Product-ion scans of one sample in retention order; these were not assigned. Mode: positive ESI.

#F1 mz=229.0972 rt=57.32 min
54.943[6]
56.980[3]
69.026[14]
69.949[1]
70.973[2]
73.064[5]
83.086[2]
88.077[6]
95.108[2]
97.085[2]
98.988[2]
100.062[100]
100.896[1]
105.142[3]
108.072[5]
109.043[2]
114.006[9]
115.067[7]
115.963[1]
117.072[2]
141.065[2]
142.036[4]
150.949[3]
159.106[2]
183.097[1]
200.953[2]
229.101[63]

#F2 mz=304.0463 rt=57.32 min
54.946[20]
68.978[100]
70.963[9]
71.953[10]
72.991[15]
81.031[13]
83.030[10]
87.966[10]
99.019[51]
100.963[10]
112.037[8]
113.060[37]
141.887[11]
145.064[8]
157.067[8]
159.880[30]
160.208[12]
170.979[10]
173.125[9]
187.925[9]
215.001[33]
215.840[20]
218.961[29]
233.068[9]
248.162[10]
257.927[27]
263.060[11]
287.065[10]

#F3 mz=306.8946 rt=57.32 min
58.976[37]
73.038[12]
81.092[9]
84.973[9]
90.954[22]
101.021[100]
114.993[21]
120.995[11]
129.049[6]
133.030[13]
149.150[8]
160.955[22]
163.119[7]
170.929[11]
199.777[7]
209.942[12]
212.837[9]
218.171[7]
218.962[14]
219.906[8]
221.855[11]
222.970[6]
229.906[7]
243.782[11]
256.734[13]
260.003[10]
290.083[10]
292.924[9]

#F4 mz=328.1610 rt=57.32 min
83.051[3]
84.993[3]
87.056[2]
91.040[3]
96.997[2]
98.942[100]
117.034[3]
128.995[5]
153.987[2]
156.956[2]
163.082[1]
172.787[2]
174.924[11]
176.966[5]
187.072[5]
216.874[2]
220.990[7]
221.905[8]
225.266[2]
225.811[4]
226.196[3]
238.899[3]
239.215[5]
240.077[17]
254.855[2]
258.157[2]
268.965[3]
311.206[2]

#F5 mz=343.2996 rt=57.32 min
56.964[21]
71.037[14]
73.083[38]
74.090[9]
90.987[69]
92.976[8]
95.052[17]
97.003[10]
100.067[22]
100.912[32]
105.042[94]
114.939[12]
133.003[10]
149.068[14]
163.091[100]
171.066[17]
193.115[9]
202.090[52]
219.150[11]
220.045[36]
243.293[13]
255.211[10]
269.302[10]
283.153[9]
285.289[8]
324.797[11]
326.819[17]
327.207[15]

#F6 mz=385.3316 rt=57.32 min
54.955[2]
73.054[14]
91.038[15]
99.016[20]
141.976[3]
148.951[19]
159.940[31]
166.968[15]
170.010[11]
172.005[14]
188.002[5]
214.013[2]
216.024[15]
218.079[3]
220.988[33]
225.020[100]
226.035[5]
226.980[13]
234.012[3]
239.076[45]
243.942[34]
262.009[6]
281.069[6]
282.955[3]
295.151[14]
298.982[25]
313.095[6]
336.987[3]

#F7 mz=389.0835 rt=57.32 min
56.976[12]
71.073[13]
121.049[1]
148.985[100]
167.076[10]

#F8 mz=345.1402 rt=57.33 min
68.934[20]
69.909[26]
85.074[21]
85.998[27]
91.047[32]
92.927[20]
97.004[35]
98.929[44]
128.958[37]
154.934[26]
187.107[39]
190.108[22]
203.804[32]
211.171[25]
215.034[21]
219.070[31]
221.764[44]
222.232[76]
254.999[100]
283.264[40]
285.019[29]
287.051[22]
299.245[25]
299.814[20]
313.049[36]
317.209[57]
319.146[23]
328.033[33]

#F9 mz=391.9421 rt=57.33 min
57.015[11]
57.958[5]
86.096[2]
98.983[5]
113.081[2]
141.816[2]
148.925[100]
149.951[42]
160.021[3]
167.010[5]
169.903[3]
176.962[2]
178.163[3]
216.084[4]
228.147[2]
233.791[1]
235.276[1]
244.147[2]
251.038[3]
251.785[3]
252.194[2]
272.026[4]
280.002[3]
341.861[2]
354.115[1]
360.136[2]
364.033[2]
373.999[1]

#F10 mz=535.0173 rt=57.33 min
72.974[21]
148.921[19]
166.999[17]
169.127[23]
221.089[48]
222.069[32]
222.876[41]
224.891[36]
225.205[19]
227.041[40]
229.198[16]
239.012[100]
239.937[21]
240.252[17]
241.157[57]
283.078[17]
297.132[22]
299.029[40]
300.269[19]
301.122[68]
330.134[20]
332.275[15]
340.141[21]
390.915[25]
411.741[19]
493.222[16]
517.040[27]
517.865[17]

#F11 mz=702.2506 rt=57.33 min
86.055[27]
149.064[48]
223.988[28]
224.887[60]
226.965[100]
228.241[39]
238.807[37]
239.145[33]
240.046[33]
240.966[19]
270.853[21]
283.011[40]
295.197[25]
296.837[50]
299.104[67]
299.945[29]
316.918[20]
354.894[39]
356.739[31]
371.067[55]
372.143[50]
373.139[33]
373.855[27]
442.039[21]
485.225[27]
519.945[19]
542.969[25]
586.979[41]

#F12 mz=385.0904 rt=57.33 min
73.076[15]
91.104[16]
99.035[18]
141.934[3]
149.026[15]
159.946[17]
166.999[14]
170.013[5]
171.960[8]
187.912[2]
215.944[10]
221.030[31]
225.015[100]
225.826[2]
226.162[1]
227.051[15]
229.011[3]
233.782[2]
238.225[2]
239.027[48]
244.012[20]
261.951[4]
281.011[5]
282.803[3]
295.114[15]
299.018[20]
313.022[5]
336.874[2]

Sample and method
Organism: Homo sapiens
Instrument: Orbitrap Eclipse
Preparation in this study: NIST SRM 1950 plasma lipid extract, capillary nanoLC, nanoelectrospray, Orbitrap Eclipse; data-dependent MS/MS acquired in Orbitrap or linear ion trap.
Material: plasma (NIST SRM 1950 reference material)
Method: MS/MS in quadrupole linear ion trap
Title: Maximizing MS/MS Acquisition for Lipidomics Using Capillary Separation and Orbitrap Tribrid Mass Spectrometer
